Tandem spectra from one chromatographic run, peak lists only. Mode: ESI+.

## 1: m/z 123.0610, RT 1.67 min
        mz norm. int.
   78.0406        487
   79.0032        188
   79.0595        131
   80.0575       1000
   81.0602        167
   84.0237        147
   85.9670        126
   97.0137        272
  101.0025        199
  102.9766        157
  104.0067        513
  106.0329        136
  115.0114        120
  123.0630        759

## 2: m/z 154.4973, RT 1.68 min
        mz norm. int.
   79.0061        156
   96.9756        179
   97.0026        299
  104.0024        763
  105.0816        147
  112.0783        143
  115.0103        219
  124.9803        393
  133.9915        263
  134.1677        147
  134.9456        473
  138.9692        174
  142.9905       1000
  144.0011        156

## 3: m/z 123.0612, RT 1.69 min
        mz norm. int.
   78.0439         49
   80.0575       1000
   82.0733         66
   84.9657         51
   94.9976        106
   95.0969        140
   96.0333         77
   96.0513         46
   99.0173         74
  104.0051         94
  113.0076         89
  123.0620        792

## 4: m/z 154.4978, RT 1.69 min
        mz norm. int.
   94.9998         48
   97.9858         56
   99.0169         56
  104.0037        104
  105.0080         99
  106.0261         58
  106.9672         69
  115.9757         56
  133.9858        342
  134.9484         83
  135.0029         50
  136.9423         64
  142.9888       1000
  152.9586         66

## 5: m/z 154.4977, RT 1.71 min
        mz norm. int.
   90.9533         83
   95.0014        151
   97.0043        114
   97.0180        184
  104.0011        164
  124.9800        195
  133.9845        592
  134.9293        156
  134.9485        203
  135.0003        153
  142.9901       1000
  143.9919        117
  144.9946         91
  152.9609        213

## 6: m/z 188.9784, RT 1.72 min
        mz norm. int.
   84.9665       1000
   91.0600        281
  115.0594         95
  115.9843         95
  118.0704        362
  127.9666        132
  134.9462        182
  142.0710        152
  143.0754        182
  144.0036        112
  144.0843        206
  146.0635        351
  178.9919        115
  186.9476        105

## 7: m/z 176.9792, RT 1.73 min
        mz norm. int.
   79.0061        243
   84.9667       1000
   97.0133        406
  102.9764        316
  106.9708        121
  106.9980        181
  114.9557        156
  122.0319        121
  125.0099        437
  135.0022        181
  140.9637        149
  152.9559        222
  158.9768        295
  174.9834        337

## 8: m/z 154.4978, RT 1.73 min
        mz norm. int.
   76.9886        142
   82.0746         97
   84.8901        114
   97.0027        211
  104.0038        301
  109.1072        135
  115.0143        104
  133.9829        567
  134.1055        208
  134.9490        173
  134.9977        104
  142.0011        104
  142.9927       1000
  150.0033        121

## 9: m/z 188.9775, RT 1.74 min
        mz norm. int.
   84.9666       1000
   91.0370         65
   91.0600        182
  102.9771         93
  115.0570        101
  117.0639         93
  118.0713        367
  125.9860         68
  143.0783        133
  144.0846        114
  155.0644         57
  170.0690         63
  170.9706        122
  172.9627         52

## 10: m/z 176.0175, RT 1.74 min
        mz norm. int.
   84.9649       1000
   97.0002        207
   97.0151        346
  102.9731        321
  107.0016        414
  116.9357        215
  119.0079        198
  125.0085        481
  131.0065        194
  134.9480        316
  134.9908        181
  140.9660        350
  156.9659        570
  170.9697        257

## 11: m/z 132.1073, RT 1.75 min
        mz norm. int.
   84.9676       1000
   86.0903         28
   86.1041        121
   86.9649         36
   86.9954         33
   89.9619         26
   94.9989         47
   99.0074         67
  102.9766        289
  104.0012         41
  105.0125         48
  115.9730         63
  120.9879         61
  124.9796        176

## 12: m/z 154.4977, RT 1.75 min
        mz norm. int.
   90.9489        112
   97.0185        114
  104.0018        221
  107.0177        107
  115.0650        125
  115.9746        140
  124.9787        223
  128.0260        114
  133.9861        579
  134.9466        197
  135.0020        164
  137.9636         99
  142.9914       1000
  152.9600        358

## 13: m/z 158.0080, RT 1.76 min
        mz norm. int.
   84.9690         22
   90.9530         37
   94.9994         43
   97.0128         64
  103.9990         76
  106.9680         34
  115.0111         30
  115.9748         44
  124.9805        102
  133.9861        506
  134.9491         41
  134.9826         29
  142.9898       1000
  152.9677         24

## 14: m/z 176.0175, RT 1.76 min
        mz norm. int.
   74.9829        183
   79.0034        159
   84.9663       1000
   86.9661        152
  102.9766        174
  120.9567         94
  134.9477        152
  134.9977         98
  138.9574        134
  144.9870         98
  152.9615        183
  156.9685        482
  158.9775        283
  170.9664        216

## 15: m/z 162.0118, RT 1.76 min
        mz norm. int.
   78.9963        119
   84.9666        443
  102.9748        116
  104.0053        336
  115.9747        137
  118.9543        113
  123.9875        110
  124.9793        440
  127.9433        110
  132.0138         98
  133.9837        458
  139.8689        101
  142.9906       1000
  143.1595        188

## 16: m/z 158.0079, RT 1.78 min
        mz norm. int.
   79.0039         73
   97.0012         56
   97.0140         68
  106.9981         42
  115.9742         51
  116.9816         60
  124.9785        148
  125.0080         74
  133.9844        490
  134.9481         56
  134.9836         42
  142.9894       1000
  143.9899         95
  152.9593         91

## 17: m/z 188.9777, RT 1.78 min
        mz norm. int.
   84.9667       1000
   91.0611        174
  100.9753        103
  102.9792        230
  117.0618         94
  118.0714        165
  134.0024         80
  136.9579        103
  143.0780        112
  147.0253        103
  155.0667        115
  159.9704        109
  170.0632        103
  175.9899        109

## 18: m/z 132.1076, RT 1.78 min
        mz norm. int.
   79.0072        106
   84.9662       1000
   85.0873         83
   85.9933         92
   86.1037        253
   94.9960         98
  102.9746         86
  104.0020        121
  105.0060        132
  106.9703        129
  115.0050         95
  116.9362         83
  120.9886        121
  123.0186        170

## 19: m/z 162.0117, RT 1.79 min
        mz norm. int.
   84.9668        166
   90.9552         80
   94.9998         83
   97.0022        104
  104.0036        162
  110.9824         62
  115.9781         78
  124.9787        109
  128.9762         50
  133.9843        556
  134.9473        114
  134.9929         47
  142.9890       1000
  152.9351         54

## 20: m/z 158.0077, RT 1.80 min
        mz norm. int.
   79.0036         67
   97.0155        104
   97.9711         44
  104.0040        149
  106.9723         48
  106.9990        149
  115.9730         68
  124.9802        189
  133.9861        750
  134.9469        125
  134.9825         76
  142.9899       1000
  143.9905        104
  152.9578         81

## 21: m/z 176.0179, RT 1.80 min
        mz norm. int.
   79.0043        106
   84.9671       1000
  103.9804         88
  107.0233        101
  114.0109        106
  116.9817        220
  130.0700        101
  134.9469        139
  138.9596        139
  144.9825        129
  156.9659        346
  158.9763         98
  164.9837        109
  170.9685        152

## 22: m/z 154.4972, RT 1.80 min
        mz norm. int.
   81.0003         87
   85.9917         80
   87.0023         90
   97.0013         87
   97.0144        109
  104.0040        329
  105.0288         90
  133.9855        711
  134.9491         85
  135.9991         78
  136.9429        130
  142.9904       1000
  144.0059         83
  146.9687         83

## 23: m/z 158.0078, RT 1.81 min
        mz norm. int.
   79.0049         40
   94.9982         53
   97.0007         95
   97.9756         41
  104.0028        114
  106.9986         38
  124.9788        147
  125.0082         54
  133.9857        535
  134.9489         60
  142.9899       1000
  143.9892         60
  151.9936         48
  152.9567         96

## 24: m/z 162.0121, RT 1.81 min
        mz norm. int.
   78.9927        161
   85.9903         85
   87.1072        116
   93.0265         91
   97.0025        127
  104.0014        246
  106.9707         85
  121.0316         79
  124.9755        187
  133.9853        972
  142.9899       1000
  143.9883        215
  151.0209         88
  152.9571        374

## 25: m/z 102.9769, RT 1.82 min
        mz norm. int.
   84.9663       1000
  102.9746         50

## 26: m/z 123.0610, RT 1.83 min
        mz norm. int.
   78.0450         65
   80.0557        291
   80.0903         26
   81.0484         65
   94.9990         48
   96.0519         48
  104.0026        147
  105.0723         38
  107.0151         79
  116.9394         96
  123.0613       1000

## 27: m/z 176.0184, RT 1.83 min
        mz norm. int.
   79.0033        255
   84.9662       1000
   88.9592        211
   96.9986        225
  106.9708        282
  106.9959        185
  125.0090        220
  138.9549        304
  144.9877        476
  152.9604        397
  156.9660        528
  158.9744        299
  167.0288        189
  168.9769        172

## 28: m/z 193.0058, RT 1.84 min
        mz norm. int.
   80.0327        134
   84.9671       1000
  102.9689        130
  107.0549        165
  134.9457        143
  135.0443        188
  135.9516        152
  138.0577        125
  149.0150        143
  170.9685        130
  172.9716        125
  175.9716        183
  176.9831        205
  186.9366        228

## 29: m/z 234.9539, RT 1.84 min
        mz norm. int.
   84.9672         62
  112.9979         58
  116.9718         71
  134.9396         71
  134.9849         60
  146.9719         71
  158.9931         62
  168.9285         81
  198.9282        218
  204.9470         81
  212.9631         62
  216.9442        107
  223.1170         67
  234.9542       1000

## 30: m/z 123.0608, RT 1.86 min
        mz norm. int.
   78.0445        184
   78.9902        103
   80.0569        528
   81.0530        114
   83.0657         59
   94.9987        144
   96.0175        181
   96.0583         48
   96.9944         63
   97.0491        125
  104.0047        380
  104.0322         59
  121.0367        103
  123.0602       1000

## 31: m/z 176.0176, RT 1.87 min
        mz norm. int.
   78.9945        148
   84.9664       1000
   88.9585        217
   96.9998        165
   97.0149        334
  102.9769        159
  106.9974        214
  112.9715        124
  120.9879        138
  134.9473        193
  149.0193        152
  152.9569        217
  156.9657        645
  158.9753        283

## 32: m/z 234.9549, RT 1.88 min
        mz norm. int.
   84.9652         94
  117.9840         48
  143.9944         48
  147.0087         53
  147.9745         64
  157.0081         52
  161.9647         68
  169.9030         52
  169.9496         94
  185.9131         52
  201.9272        123
  216.9452        337
  218.1591         53
  234.9539       1000

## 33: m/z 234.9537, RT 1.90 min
        mz norm. int.
   97.1069         65
  102.9781         69
  110.0763         56
  120.0903         92
  136.0033         65
  168.9260         67
  170.9150         56
  198.9198         58
  200.9328         58
  204.9524         94
  209.9576         67
  216.9404        190
  222.9390         69
  234.9528       1000

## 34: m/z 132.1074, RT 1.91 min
        mz norm. int.
   84.9664       1000
   86.1037        137
   87.9988         38
   92.9584         40
   94.9989         38
   97.0024         77
   97.0288         33
  102.9768        171
  104.0013         99
  105.0066         47
  106.0002         47
  115.0092         53
  120.9872         50
  124.9740         72

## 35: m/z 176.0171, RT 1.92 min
        mz norm. int.
   84.9667       1000
   88.9625        152
   95.0163         97
   97.0038        121
   97.0139        147
  120.9874        116
  125.0085        141
  131.0096        105
  134.9491        117
  135.0009         99
  138.9552        156
  156.9687        224
  158.9749        141
  165.0150         94

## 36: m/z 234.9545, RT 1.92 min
        mz norm. int.
   84.9679        130
  152.9607         80
  166.8978        106
  173.0549         78
  174.9911         76
  175.1147         87
  183.9156         80
  186.9400         93
  195.0040         61
  198.9288         67
  209.0609         67
  213.9248         69
  216.9404        187
  234.9533       1000

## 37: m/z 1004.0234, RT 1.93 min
        mz norm. int.
   84.0879       1000
   84.9664        424
   86.1036        209
  378.8703         81
  654.6688         92
  677.9912         86
  768.6488         86
  770.3002         86
  839.6369         73
  901.9895         76
  922.0472        120
  943.9080        105
  943.9921        749
  944.9886        223

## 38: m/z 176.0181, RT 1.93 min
        mz norm. int.
   84.9671       1000
   97.0142        137
  102.9764        124
  104.0022        111
  120.9851        163
  125.0099        321
  134.9488        167
  135.0066        171
  138.9575        259
  140.9651        137
  152.9606        124
  156.9667        448
  157.9642        133
  170.9668        144

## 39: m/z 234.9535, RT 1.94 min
        mz norm. int.
   84.9666         61
  152.9300         61
  163.0011         42
  168.9848         41
  172.9363         37
  186.9394         56
  188.9733         41
  198.9378         69
  203.9394         49
  204.9504         66
  213.9339         37
  216.9499         47
  228.9643         68
  234.9539       1000

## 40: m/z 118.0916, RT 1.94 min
        mz norm. int.
   76.9867         86
   77.9908         46
   78.9933         51
   87.0082         42
   94.9992        289
   95.9865         71
   97.0039        171
  104.0029       1000
  104.0993         93
  113.0301         49
  118.0909        235

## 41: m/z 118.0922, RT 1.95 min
        mz norm. int.
   74.9637         38
   76.9852         61
   81.9857         51
   85.9933         49
   88.0288         82
   90.0421         54
   94.9982        194
   96.9603         58
   97.0011         92
  103.9784         44
  104.0010       1000
  105.0050         59
  115.0185         51
  118.0906        134

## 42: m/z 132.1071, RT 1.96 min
        mz norm. int.
   84.9396         46
   84.9668       1000
   85.9931         64
   86.1036        332
   87.0018         60
   94.9955         62
  102.9762        226
  104.0031        156
  108.9646         44
  110.9797         46
  115.9750         64
  117.0157         59
  120.9897         64
  124.9796        156

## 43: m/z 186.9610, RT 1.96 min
        mz norm. int.
   78.0032        137
   84.9667        198
   90.9288        176
  105.0507        123
  113.9714        119
  118.9226        132
  118.9490        141
  118.9717        128
  136.9585        189
  142.9892        392
  143.9878       1000
  162.9182        123
  163.9482        145
  176.9880        137

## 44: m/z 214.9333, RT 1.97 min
        mz norm. int.
   84.9660       1000
  102.9807         98
  143.9834         91
  148.9499        160
  162.1151        116
  168.9268        149
  172.9477        116
  174.9849        138
  178.9233        175
  181.9713        124
  186.9395        345
  190.9664        102
  203.9413        269
  204.9458        189

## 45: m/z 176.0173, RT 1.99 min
        mz norm. int.
   84.9672       1000
   88.9606        148
   97.0118        145
  102.9789        191
  107.0001        133
  134.9496        215
  134.9945        161
  138.9648        152
  140.9656        145
  144.9883        152
  156.9661        564
  157.9668        167
  158.9721        218
  162.0758        136

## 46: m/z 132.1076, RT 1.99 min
        mz norm. int.
   84.9666       1000
   85.9651         39
   86.1012        111
   87.1085         54
   94.9883         42
   99.0134         41
  102.9771        226
  104.0025         95
  105.9959         45
  115.0447         44
  115.9766         89
  120.9902         73
  124.9816         77
  126.0283         51

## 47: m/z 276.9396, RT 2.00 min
        mz norm. int.
   84.9675        210
  134.9474         56
  170.9655         56
  188.9798         97
  194.9514         60
  198.9311         59
  216.9438        182
  230.9380         81
  234.9557       1000
  235.9513        108
  236.9591         76
  248.9483        157
  252.9635        316
  253.9637         60

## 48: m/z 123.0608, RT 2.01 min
        mz norm. int.
   80.0564       1000
   84.9661         64
   95.0002        111
   96.0508         59
   96.8867         69
   97.0045         57
  101.9543         84
  104.0029        162
  105.0040         91
  109.8608         59
  113.0065         71
  115.9711         66
  123.0614        737

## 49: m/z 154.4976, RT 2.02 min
        mz norm. int.
   84.9667         95
   97.0000        255
   99.0105        113
  104.0032        318
  110.9842        107
  111.0598         89
  113.0055         89
  124.9823         95
  128.9911        169
  133.9848        940
  134.9480        318
  142.9910       1000
  143.9905         98
  152.9636         89

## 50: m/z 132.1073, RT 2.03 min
        mz norm. int.
   84.9661       1000
   86.9634         43
   87.0001         53
  102.9753        140
  104.0009        118
  104.9993         59
  116.9366         35
  120.9861        145
  121.0236         43
  122.0227         39
  123.0192         45
  124.9856         61

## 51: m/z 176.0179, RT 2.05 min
        mz norm. int.
   84.9651        562
   86.0128        113
   97.0140        191
   98.9898        106
  102.9745        336
  106.9993        184
  132.9639        106
  138.9511        141
  138.9684        127
  140.9640        219
  144.9869        113
  149.0166        180
  156.9672       1000
  170.9695        170

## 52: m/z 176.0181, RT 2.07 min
        mz norm. int.
   84.9680        832
   88.9606        264
   95.0169        300
   97.0142        320
  100.9954        330
  102.9771        391
  119.0087        284
  134.9475        208
  152.9563        289
  153.9623        203
  156.9671       1000
  158.0078        284
  158.9701        274
  170.9694        741

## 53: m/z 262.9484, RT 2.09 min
        mz norm. int.
   84.9662        196
   99.0316        142
  116.9414        142
  130.9387        169
  134.9840        151
  170.9740        133
  173.0063        258
  175.0011        302
  216.9458        187
  222.9382        156
  234.9541       1000
  244.9354        178
  246.9354        160
  252.9629        289

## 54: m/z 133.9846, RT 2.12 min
        mz norm. int.
   79.0061        184
   85.9903        152
   90.9527         87
   94.9983        216
   96.9997        122
   97.0128        154
  104.0012        167
  106.0711        119
  106.9681         87
  115.0117         90
  115.9743        112
  116.9372        518
  124.9763        139
  133.9854       1000

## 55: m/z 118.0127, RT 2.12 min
        mz norm. int.
   76.9861        152
   78.9905        247
   85.9916         82
   91.0566         61
   94.9968        201
   96.0040         91
   97.0030        366
  103.0488         61
  103.9816        104
  104.0020       1000
  105.0511        116

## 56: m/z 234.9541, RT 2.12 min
        mz norm. int.
  159.9305         64
  168.9249         74
  180.9265         78
  183.9200         97
  188.9872         87
  194.9602         70
  198.9279         95
  202.0432         64
  203.9045        100
  203.9381        169
  213.9283         89
  216.9350        119
  232.9585         76
  234.9543       1000

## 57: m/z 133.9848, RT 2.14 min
        mz norm. int.
   79.0046        696
   88.9674        181
   95.0248        152
   96.0210        240
   97.0021        235
   97.0150        289
   98.0277        152
  104.0021        544
  106.9656        162
  108.0023        235
  115.9752        181
  116.9377        270
  117.0107        157
  133.9843       1000

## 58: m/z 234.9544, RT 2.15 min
        mz norm. int.
  123.0421        100
  151.9284        214
  168.9804        100
  169.9335        136
  174.9901        107
  183.9150        159
  185.0278        100
  186.9380        118
  198.9332        295
  203.9454        273
  204.9428        129
  216.9343        173
  219.9385        103
  234.9517       1000

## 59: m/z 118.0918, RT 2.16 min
        mz norm. int.
   76.9879        227
   85.9509         56
  104.0003        798
  112.9999        157
  118.0921       1000

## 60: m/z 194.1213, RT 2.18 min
        mz norm. int.
   84.9679         95
   97.0148         74
   98.9854         68
  105.0488         97
  107.0551       1000
  108.0538         65
  128.0265         86
  135.0120         78
  135.0481        930
  136.0521        224
  138.1262         74
  167.9246         72
  170.9725         68
  194.1212        333

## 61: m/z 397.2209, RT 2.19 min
        mz norm. int.
   81.0532         84
   84.0513        260
   84.0875       1000
   85.0901         82
   86.1022        453
   88.0461         72
   93.0530        146
  102.0608        235
  110.0772        350
  120.0860        161
  121.0878         75
  129.1085        354
  130.0928        174
  209.0993        103

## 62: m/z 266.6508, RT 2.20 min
        mz norm. int.
   82.0685        150
   84.0875       1000
   85.0926        156
   86.1040        556
   98.0627         94
  103.0606        205
  110.0781        299
  120.0887        322
  129.1061        339
  130.0720        134
  130.0982        112
  132.0898         91
  225.1372        100
  264.9183        109

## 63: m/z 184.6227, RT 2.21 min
        mz norm. int.
   82.0613         70
   83.0676        269
   84.9663         77
   86.1048         48
   93.0516        375
   95.0691         69
  102.9786         48
  110.0769       1000
  111.0815         86
  116.9791         56
  142.9918         63
  149.9995         49
  156.9747         49
  174.9894        116

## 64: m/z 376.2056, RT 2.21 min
        mz norm. int.
   81.0516        143
   84.0514        453
   84.0877       1000
   86.1033        701
   87.0614        176
   88.0462        115
  102.0627        183
  103.0598        116
  110.0762        729
  120.0863        944
  129.1068        445
  130.0936        130
  136.0812        125
  147.1194        167

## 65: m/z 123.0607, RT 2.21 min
        mz norm. int.
   74.9834        128
   78.0400        329
   79.0643         81
   80.0579        791
   96.0521        194
   96.9826        128
   97.0540        136
  103.9991        124
  106.0003        136
  106.0801        105
  107.0362         81
  107.0793        186
  121.0923        105
  123.0610       1000

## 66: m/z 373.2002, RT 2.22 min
        mz norm. int.
   83.0665        139
   84.0512        387
   84.0882       1000
   86.1035        512
   88.0476         93
  102.0604         92
  103.0603         89
  110.0772        407
  111.0792         82
  115.0919        127
  120.0866        541
  122.0746         79
  129.1090        229
  130.0916         82

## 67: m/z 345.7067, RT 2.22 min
        mz norm. int.
   83.0679        119
   84.0507        671
   84.0887       1000
   86.1035        727
   93.0520        156
   95.0644         95
  102.0604        153
  103.0596        113
  110.0780        676
  112.0922        148
  120.0863        444
  129.1065        259
  130.0930        152
  147.1142         99

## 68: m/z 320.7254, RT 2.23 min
        mz norm. int.
   84.0521        116
   84.0874       1000
   86.1032        886
   91.0604         74
   98.0666         82
  110.0761        269
  120.0866        385
  122.0755         68
  129.1060        201
  130.0701         79
  130.0926        215
  143.1233        136
  244.1712        236
  319.1381         81

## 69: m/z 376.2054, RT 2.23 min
        mz norm. int.
   83.0655         84
   84.0523        262
   84.0880       1000
   86.1036        814
  102.0604        132
  103.0587        122
  110.0775        561
  112.0925         94
  120.0860        748
  129.1075        325
  130.0698         84
  130.0919        146
  130.1130        120
  184.1136         94

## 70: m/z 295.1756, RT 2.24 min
        mz norm. int.
   84.0513        405
   84.0886        424
   86.1025        535
   91.0604        178
  103.0613        264
  110.0790        143
  120.0862       1000
  129.1083         88
  130.0953        135
  136.0720        167
  147.1252         98
  158.0940         82
  166.0908         92
  188.0655        104

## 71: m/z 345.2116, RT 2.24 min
        mz norm. int.
   84.0521        232
   84.0884        463
   86.1036       1000
   89.0662         71
   91.0621         86
   95.0655        109
  110.0787        490
  112.0935        119
  120.0853        359
  129.1073         77
  143.1262         73
  152.0748         80
  158.0994         81
  169.0945         84

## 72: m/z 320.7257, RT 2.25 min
        mz norm. int.
   83.0682         67
   84.0506         89
   84.0878        729
   86.1038       1000
  110.0780        199
  120.0846        290
  121.0902         61
  129.1085        217
  130.0925        145
  143.1257         89
  147.1148         67
  226.1567         68
  244.1707        273
  319.1432         88

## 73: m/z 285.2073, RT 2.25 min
        mz norm. int.
   84.0877        640
   86.1035       1000
   93.0777         97
   95.0673        125
  103.0602         69
  110.0765        272
  120.0880        103
  130.0719        123
  130.0931        193
  132.0853        123
  147.1177         69
  187.0912         73
  226.1352         70
  244.1684        105

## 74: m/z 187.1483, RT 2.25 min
        mz norm. int.
   84.0882       1000
   84.9659         86
   90.9536        132
   95.0232        115
  113.0304         97
  115.0591        120
  118.9474        135
  129.1108        100
  136.9614         95
  136.9961        103
  142.1253         83
  159.0441        109
  162.0614        152
  181.9562         83

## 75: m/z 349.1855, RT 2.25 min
        mz norm. int.
   83.0679        177
   84.0504        268
   84.0879        975
   86.1031        853
   87.1079        164
   95.0691        160
   98.0658        237
  103.0623        166
  110.0759        674
  112.0951        158
  120.0873        330
  129.1066        255
  143.0860        166
  349.1841       1000

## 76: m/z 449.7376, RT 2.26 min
        mz norm. int.
   83.0665         94
   84.0515        284
   84.0878        537
   86.1032        633
  103.0583        136
  110.0774        174
  115.0900         69
  120.0864       1000
  121.0894        119
  129.1080        280
  130.0663        100
  130.0928        102
  136.0822        136
  201.1302         66

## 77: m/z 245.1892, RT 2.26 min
        mz norm. int.
   84.0517         89
   84.0871        133
   85.0345        602
   86.0372         97
   86.1037       1000
   87.1010        101
   88.0283        106
   88.0409         57
   95.0942         65
  120.0888        129
  123.0312         65
  136.9366        101
  142.1272         67
  158.0878         65

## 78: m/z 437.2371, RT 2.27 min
        mz norm. int.
   83.0691         59
   84.0526         80
   84.0883        375
   86.1037        431
   98.0673         77
  110.0776        313
  115.0928         97
  120.0861        406
  129.1067        224
  130.0930         60
  136.0805         63
  159.0967         89
  169.1391         57
  437.2351       1000

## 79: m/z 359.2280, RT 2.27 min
        mz norm. int.
   84.0506        178
   84.0865        201
   86.1037       1000
   88.0457         85
  112.0889        125
  120.0851        133
  129.1076        189
  131.0191         81
  141.1099        144
  155.1203         83
  200.1468        136
  201.1276         91
  228.1363        150
  229.1236         81

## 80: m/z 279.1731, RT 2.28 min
        mz norm. int.
   84.0880         79
   86.1027        382
   87.1062         56
   91.0627         59
   93.0780        106
   96.9877         78
  103.0606        149
  107.0565         56
  120.0865       1000
  188.0476         54
  198.0888         55
  201.9355         55
  203.9377         69
  226.0659         54

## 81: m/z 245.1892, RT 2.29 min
        mz norm. int.
   84.0907        186
   85.0366        404
   86.1043       1000
   91.0641        168
   99.0517        111
  113.0418        139
  128.0619        154
  140.0057        143
  154.9483        114
  176.0255        114
  181.9399        125
  193.1201        121
  198.1508        121
  240.0572        121

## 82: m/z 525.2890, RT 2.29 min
        mz norm. int.
   84.0517        282
   84.0878        407
   86.1034        452
   87.0624         57
   87.1050         82
   88.0472         74
  110.0771        308
  115.0925         92
  120.0867        396
  129.1076        250
  136.0804         88
  141.1081        103
  213.0916         72
  525.2894       1000

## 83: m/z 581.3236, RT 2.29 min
        mz norm. int.
   84.0509        268
   84.0880        806
   86.1035       1000
   88.0457        152
   91.0618        159
  110.0762        242
  120.0867        465
  129.1078        351
  130.0697        142
  136.0800        371
  159.0953        208
  185.1698        242
  201.1301        186
  213.1644        171

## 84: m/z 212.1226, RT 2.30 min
        mz norm. int.
   84.9672       1000
   91.0606        185
   95.0219        154
   96.0968        154
  109.0717        182
  119.0665        846
  133.1078        135
  141.0509        135
  142.9892        317
  170.9645        197
  176.9254        143
  180.9992        131
  188.9643        247
  212.1229        243

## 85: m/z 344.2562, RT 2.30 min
        mz norm. int.
   84.0514        122
   84.0872        182
   86.1031       1000
   91.0627         73
  110.0763         94
  120.0894         80
  141.1065         82
  184.0041         70
  185.1668        114
  187.1457         75
  209.0934         71
  213.1597        128
  227.1864         77
  342.2443         70

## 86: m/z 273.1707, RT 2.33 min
        mz norm. int.
   79.0648        113
   81.0786        242
   83.0583        121
   84.0482         90
   84.0885        113
   85.0353        127
  139.1157         76
  152.0855         76
  170.9390         79
  185.0812         85
  192.9652         82
  234.9669        130
  252.9626        107
  273.1701       1000

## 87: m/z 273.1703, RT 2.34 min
        mz norm. int.
   84.9660        551
  111.0524        628
  116.0390        436
  121.1074        705
  123.0852        551
  130.0716        577
  145.9989        449
  154.9468        423
  156.0971        462
  171.0388       1000
  201.0578        551
  234.9513        462
  252.9712        808
  271.1553        462

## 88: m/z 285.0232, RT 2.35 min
        mz norm. int.
   79.0609         44
   80.0573         67
   81.0586         41
   88.9901         33
   91.0603         29
   92.0563       1000
   93.0586         51
  105.0793         33
  108.0502        589
  110.0664        200
  123.0812         25
  156.0158        184
  157.0136         39
  233.0733         26

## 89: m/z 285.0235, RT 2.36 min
        mz norm. int.
   86.1033         34
   92.0564       1000
   93.0575        103
   94.0407         34
  108.0502        664
  110.0652        150
  119.0644         35
  130.0229        134
  156.0155        206
  157.0185         95
  187.0011         47
  237.0017        118
  238.0049         49
  263.9092         35

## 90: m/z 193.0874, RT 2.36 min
        mz norm. int.
   76.9403        304
   79.0635        510
   91.0615       1000
  100.9593        382
  108.0850        568
  109.0705        304
  130.0043        412
  131.0914        441
  132.0081        402
  134.0691        323
  135.0501        774
  146.0650        451
  149.0907        588
  150.0915        755

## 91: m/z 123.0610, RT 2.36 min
        mz norm. int.
   78.0419        199
   79.0033         68
   79.9884        101
   80.0374         71
   80.0585        604
   95.0566         71
   96.0464         68
   97.0526         78
  103.0617         58
  106.0301         51
  108.0622         81
  117.9641         48
  123.0615       1000

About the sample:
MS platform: impact
Study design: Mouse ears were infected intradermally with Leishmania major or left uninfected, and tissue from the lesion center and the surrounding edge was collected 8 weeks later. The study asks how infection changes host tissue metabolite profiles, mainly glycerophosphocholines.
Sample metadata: run type: pooled QC; method: organic extract, LC-MS positive
Title: Leishmania major ear infection Apr 2017
Keywords: cutaneous leishmaniasis, ear
